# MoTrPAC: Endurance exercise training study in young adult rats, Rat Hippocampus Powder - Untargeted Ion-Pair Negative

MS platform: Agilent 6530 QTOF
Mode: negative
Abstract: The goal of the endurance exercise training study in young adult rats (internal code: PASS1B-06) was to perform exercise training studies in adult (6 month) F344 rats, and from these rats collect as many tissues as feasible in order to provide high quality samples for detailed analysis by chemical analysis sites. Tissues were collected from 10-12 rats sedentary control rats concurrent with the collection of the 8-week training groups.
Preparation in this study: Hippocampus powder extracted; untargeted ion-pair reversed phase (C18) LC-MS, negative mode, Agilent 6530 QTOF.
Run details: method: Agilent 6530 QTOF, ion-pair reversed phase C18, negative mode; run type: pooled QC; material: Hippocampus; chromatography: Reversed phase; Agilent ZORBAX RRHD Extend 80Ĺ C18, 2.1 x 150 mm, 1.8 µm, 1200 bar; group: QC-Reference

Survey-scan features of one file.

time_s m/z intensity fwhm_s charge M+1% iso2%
1016 732.539 2.0e3 12 - - -
1016 610.409 2.0e3 6 1 43 -
1016 1116.490 1.9e3 6 1 36 -
1016 1114.478 1.7e3 7 - - -
1016 601.943 1.5e3 34 - - -
1016 819.489 1.4e3 8 - - -
1016 871.578 1.2e3 12 - - -
1016 644.933 1.2e3 42 - - -
1016 132.924 1.0e3 15 - - -
1016 947.544 1.0e3 8 - - -
1016 904.526 9.9e2 25 - - -
1016 782.553 9.7e2 6 - - -
1016 715.038 9.5e2 38 - - -
1017 884.607 4.0e3 11 - - -
1017 887.576 3.3e3 9 - - -
1017 868.568 2.6e3 29 1 88 49
1017 840.578 2.1e3 13 1 82 -
1017 842.588 2.0e3 10 - - -
1017 703.597 1.1e3 10 - - -
1017 875.559 9.8e2 7 - - -
1018 738.508 1.2e3 8 - - -
1018 834.651 1.1e3 16 - - -
1020 571.911 3.3e3 6 - - -
1020 819.636 2.4e3 6 - - -
1020 454.267 2.0e3 4 - - -
1020 801.690 1.2e3 4 - - -
1021 759.550 2.6e3 6 - - -
1021 955.880 2.1e3 7 - - -
1021 821.644 1.8e3 5 - - -
1024 1082.832 3.7e3 5 1 66 -
1024 696.254 3.0e3 4 - - -
1024 367.274 2.6e3 5 - - -
1024 454.224 2.6e3 6 - - -
1024 985.832 2.3e3 4 - - -
1024 759.475 2.1e3 4 - - -
1024 1085.855 1.8e3 4 - - -
1024 352.250 1.8e3 5 - - -
1024 835.541 1.7e3 8 - - -
1024 705.176 1.1e3 6 - - -
1024 1032.876 9.8e2 6 - - -
1025 538.198 2.7e3 4 - - -
1025 921.786 2.6e3 5 1 70 -
1025 1011.856 2.1e3 11 - - -
1025 572.313 1.9e3 9 - - -
1025 494.327 1.9e3 10 - - -
1025 452.251 1.3e3 5 - - -
1025 537.426 1.2e3 5 - - -
1025 955.786 1.2e3 4 - - -
1025 351.251 1.2e3 5 - - -
1026 545.283 1.1e3 19 - - -
1026 796.555 1.1e3 5 - - -
1027 564.345 2.1e3 7 - - -
1027 491.192 1.9e3 8 - - -
1027 564.215 1.6e3 6 - - -
1027 495.306 1.1e3 8 - - -
1027 785.488 1.0e3 4 - - -
1027 63.994 1.0e3 8 - - -
1028 605.406 1.9e3 7 - - -
1028 947.802 1.8e3 6 - - -
1028 668.405 1.2e3 8 - - -
1028 731.193 1.1e3 6 - - -
1028 1037.877 9.6e2 8 1 95 -
1029 1106.837 4.1e3 10 1 71 -
1029 555.290 3.7e3 7 1 33 -
1029 726.526 3.2e3 6 - - -
1029 561.239 2.7e3 8 1 43 -
1029 1055.890 2.5e3 7 1 91 -
1029 639.577 2.1e3 9 1 53 -
1029 957.621 2.1e3 8 - - -
1029 640.267 1.9e3 8 - - -
1029 643.242 1.6e3 8 - - -
1029 850.546 1.5e3 16 1 44 -
1029 646.216 1.5e3 7 - - -
1029 1132.850 1.3e3 6 - - -
1029 874.582 1.0e3 10 - - -
1030 818.589 1.7e3 10 - - -
1030 875.571 1.3e3 9 - - -
1030 722.270 1.2e3 8 - - -
1030 904.465 1.1e3 16 - - -
1031 637.294 1.2e3 5 - - -
1032 735.513 2.6e3 20 - - -
1032 446.331 2.6e3 8 - - -
1033 544.281 2.3e3 16 - - -
1033 816.513 1.4e3 18 - - -
1033 819.490 1.2e3 15 - - -
1034 590.444 1.7e3 9 - - -
1034 956.634 1.5e3 17 - - -
1034 901.585 1.4e3 20 - - -
1034 748.610 1.2e3 12 - - -
1034 706.379 1.1e3 6 - - -
1034 1119.518 1.0e3 7 - - -
1034 1141.497 1.0e3 23 - - -
1034 777.576 1.0e3 19 - - -
1035 684.396 2.7e3 8 1 62 -
1035 477.306 1.5e3 6 - - -
1035 873.570 1.4e3 11 - - -
1035 965.590 1.2e3 7 - - -
1035 912.576 1.0e3 8 1 84 -
1036 943.585 2.1e3 9 - - -
1036 780.542 1.9e3 5 - - -
1036 373.311 1.4e3 7 - - -
1036 492.345 1.4e3 8 - - -
1036 969.565 1.1e3 12 - - -
1036 884.739 9.8e2 18 - - -
1036 713.626 9.7e2 21 - - -
1037 820.554 2.2e3 14 - - -
1037 803.619 1.9e3 19 - - -
1037 795.564 1.4e3 18 - - -
1037 924.591 1.2e3 10 - - -
1037 835.554 1.1e3 5 - - -
1037 925.564 9.8e2 21 - - -
1038 935.518 1.0e3 12 - - -
1039 472.346 1.6e3 10 - - -
1039 926.579 1.1e3 13 - - -
1039 837.562 1.1e3 17 - - -
1039 473.350 9.8e2 7 - - -
1040 780.554 2.3e3 6 - - -
1040 781.570 1.8e3 18 - - -
1041 901.568 1.2e3 9 - - -
1041 748.604 9.8e2 7 - - -
1042 382.259 2.7e3 8 - - -
1042 839.488 2.5e3 6 - - -
1042 813.581 1.0e3 4 - - -
1042 932.551 9.8e2 15 - - -
1043 965.561 1.4e3 13 - - -
1043 395.949 1.1e3 14 - - -
1044 379.284 3.5e3 8 1 31 -
1044 794.564 1.5e3 20 - - -
1044 461.287 1.2e3 7 - - -
1045 713.615 1.3e3 7 - - -
1045 1027.572 1.2e3 9 - - -
1046 832.566 1.2e3 26 - - -
1046 702.595 1.1e3 23 - - -
1047 335.295 3.1e3 8 1 29 -
1047 821.503 1.3e3 15 - - -
1047 835.537 1.1e3 9 - - -
